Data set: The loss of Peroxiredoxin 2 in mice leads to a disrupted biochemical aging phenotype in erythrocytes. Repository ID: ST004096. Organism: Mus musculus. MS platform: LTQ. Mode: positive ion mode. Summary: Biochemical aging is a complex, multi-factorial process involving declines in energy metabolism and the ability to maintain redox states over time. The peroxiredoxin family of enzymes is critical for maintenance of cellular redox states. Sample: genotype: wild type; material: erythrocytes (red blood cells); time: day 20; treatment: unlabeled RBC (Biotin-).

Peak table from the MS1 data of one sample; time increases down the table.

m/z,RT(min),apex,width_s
518.6,4.54,1.1e4,2
236.1,4.55,3.1e4,3
528.8,4.55,1.1e4,3
537.3,4.55,1.2e4,2
512.1,4.55,1.1e4,2
384.3,4.56,1.6e4,8
342.2,4.56,1.5e4,2
540.3,4.56,1.3e4,3
233.1,4.57,4.7e4,2
551.0,4.57,2.7e4,1
806.6,4.57,1.4e4,7
558.4,4.57,1.2e4,4
210.1,4.58,6.6e4,4
232.1,4.58,5.4e4,2
269.1,4.58,5.4e4,2
267.3,4.58,4.4e4,2
561.8,4.58,2.4e4,4
619.6,4.58,1.4e4,2
620.3,4.58,1.3e4,3
381.3,4.58,1.2e4,4
208.2,4.59,5.5e4,2
811.6,4.59,2.0e4,3
294.1,4.59,1.8e4,7
433.3,4.59,1.2e4,3
832.2,4.59,1.1e4,2
490.0,4.59,6.2e4,2
536.2,4.59,4.8e4,2
216.1,4.59,3.3e4,3
373.2,4.59,2.5e4,4
574.2,4.59,2.2e4,2
372.3,4.59,2.0e4,4
328.2,4.59,1.9e4,4
570.1,4.59,1.7e4,2
576.5,4.59,1.5e4,3
371.2,4.59,1.3e4,3
573.3,4.59,1.3e4,4
568.2,4.59,1.3e4,3
558.2,4.59,1.2e4,5
495.3,4.59,1.2e4,5
458.3,4.59,1.1e4,5
388.0,4.60,5.0e4,2
387.3,4.60,2.2e4,5
276.1,4.60,1.7e4,4
374.3,4.60,1.6e4,2
583.9,4.60,1.5e4,3
393.2,4.60,1.4e4,11
386.4,4.60,1.3e4,5
284.2,4.61,3.8e4,2
285.2,4.61,2.8e4,2
580.2,4.61,1.8e4,2
567.1,4.61,1.7e4,2
464.0,4.61,1.0e4,3
306.2,4.61,1.9e4,3
421.5,4.62,1.5e4,4
360.2,4.62,1.5e4,3
457.5,4.62,1.2e4,4
597.4,4.62,1.1e4,3
313.2,4.63,6.4e4,2
335.2,4.63,2.9e4,3
345.1,4.63,2.9e4,2
398.2,4.63,2.2e4,2
322.3,4.63,2.0e4,5
423.1,4.63,2.0e4,2
606.3,4.63,1.9e4,2
400.3,4.63,1.4e4,4
643.4,4.63,1.4e4,3
787.3,4.63,1.4e4,3
648.8,4.63,1.4e4,3
424.1,4.63,1.3e4,2
375.3,4.63,1.2e4,10
341.3,4.63,1.0e4,5
618.5,4.63,3.0e4,2
359.2,4.63,2.6e4,5
101.2,4.63,2.6e4,22
261.1,4.63,2.6e4,4
605.9,4.63,2.1e4,3
523.0,4.63,2.0e4,2
422.1,4.63,1.0e4,3
453.9,4.64,4.3e4,14
617.1,4.64,4.3e4,2
628.2,4.64,2.8e4,2
251.1,4.64,2.6e4,27
329.2,4.64,2.5e4,4
445.3,4.64,2.3e4,3
346.1,4.64,1.7e4,6
352.1,4.64,1.7e4,2
207.0,4.65,4.4e4,37
353.3,4.65,1.5e4,4
620.2,4.65,1.3e4,1
428.1,4.65,1.1e4,7
624.4,4.65,1.0e4,2
411.2,4.65,8.1e4,11
640.3,4.65,2.3e4,2
357.3,4.65,1.5e4,2
369.3,4.65,1.5e4,20
624.0,4.65,1.5e4,3
610.2,4.65,1.4e4,4
633.1,4.65,1.1e4,2
634.4,4.65,1.0e4,4
458.7,4.65,1.0e4,4
810.4,4.66,2.9e4,7
524.0,4.66,1.9e4,4
638.7,4.66,1.8e4,2
425.4,4.66,1.6e4,6
489.2,4.66,1.4e4,3
623.4,4.66,1.1e4,3
174.2,4.67,5.4e4,75
191.1,4.67,3.1e4,75
650.0,4.67,2.4e4,3
645.5,4.67,1.3e4,2
222.3,4.68,3.5e4,6
661.2,4.68,2.4e4,2
662.2,4.68,2.1e4,3
525.2,4.68,1.5e4,2
637.0,4.68,1.3e4,2
650.5,4.68,1.2e4,3
241.1,4.68,4.4e4,3
672.2,4.68,3.6e4,2
412.4,4.68,2.2e4,8
339.2,4.68,1.6e4,4
416.3,4.68,1.5e4,10
652.3,4.68,1.2e4,2
813.1,4.68,1.2e4,6
310.2,4.68,1.1e4,4
636.2,4.68,1.1e4,3
245.1,4.69,6.5e4,2
281.9,4.69,4.1e4,2
542.2,4.69,3.5e4,2
240.0,4.69,3.1e4,4
541.2,4.69,1.8e4,3
663.5,4.69,1.7e4,2
546.5,4.69,1.6e4,4
427.6,4.69,1.6e4,3
827.7,4.69,1.5e4,3
386.4,4.69,1.5e4,7
434.5,4.69,1.5e4,6
537.9,4.69,1.5e4,2
806.4,4.69,1.4e4,5
347.3,4.69,1.4e4,5
559.0,4.70,4.2e4,2
550.2,4.70,4.1e4,2
551.1,4.70,2.9e4,2
659.0,4.70,1.4e4,2
536.4,4.70,1.2e4,2
133.1,4.70,2.8e4,92
690.8,4.70,1.8e4,1
681.2,4.70,1.7e4,2
696.1,4.70,1.7e4,1
292.1,4.70,1.3e4,7
675.0,4.70,1.3e4,2
404.1,4.70,1.3e4,1
559.5,4.71,4.0e4,2
705.3,4.71,3.5e4,2
706.3,4.71,2.8e4,2
343.3,4.71,2.0e4,5
549.3,4.71,1.9e4,5
557.3,4.71,1.7e4,2
685.6,4.71,1.5e4,2
561.7,4.71,1.3e4,2
439.2,4.71,1.2e4,6
555.2,4.71,1.1e4,2
567.8,4.72,7.6e4,2
315.2,4.72,4.6e4,2
564.4,4.72,2.4e4,4
572.9,4.72,1.9e4,4
342.2,4.72,1.2e4,6
577.6,4.72,8.1e4,1
716.1,4.72,5.9e4,2
579.3,4.72,3.2e4,4
582.8,4.72,2.8e4,2
723.1,4.72,2.7e4,3
566.4,4.72,1.4e4,4
570.7,4.72,1.2e4,4
712.0,4.72,1.1e4,3
701.3,4.72,1.0e4,3
586.3,4.73,7.8e4,2
440.2,4.73,7.0e4,3
175.0,4.73,6.0e4,83
548.2,4.73,5.7e4,3
445.3,4.73,4.8e4,3
727.2,4.73,3.7e4,2
729.4,4.73,2.3e4,2
724.6,4.73,1.5e4,4
714.4,4.73,1.4e4,2
321.1,4.73,1.2e4,4
725.2,4.73,1.1e4,3
738.2,4.74,7.1e4,2
587.5,4.74,6.4e4,2
590.8,4.74,4.0e4,3
745.4,4.74,3.3e4,3
592.1,4.74,3.1e4,2
733.8,4.74,2.9e4,2
736.2,4.74,1.5e4,3
756.3,4.74,1.4e4,3
749.2,4.75,5.3e4,3
751.3,4.75,3.8e4,2
600.7,4.75,3.1e4,2
601.6,4.75,2.4e4,3
592.7,4.75,2.3e4,2
507.6,4.75,1.2e4,4
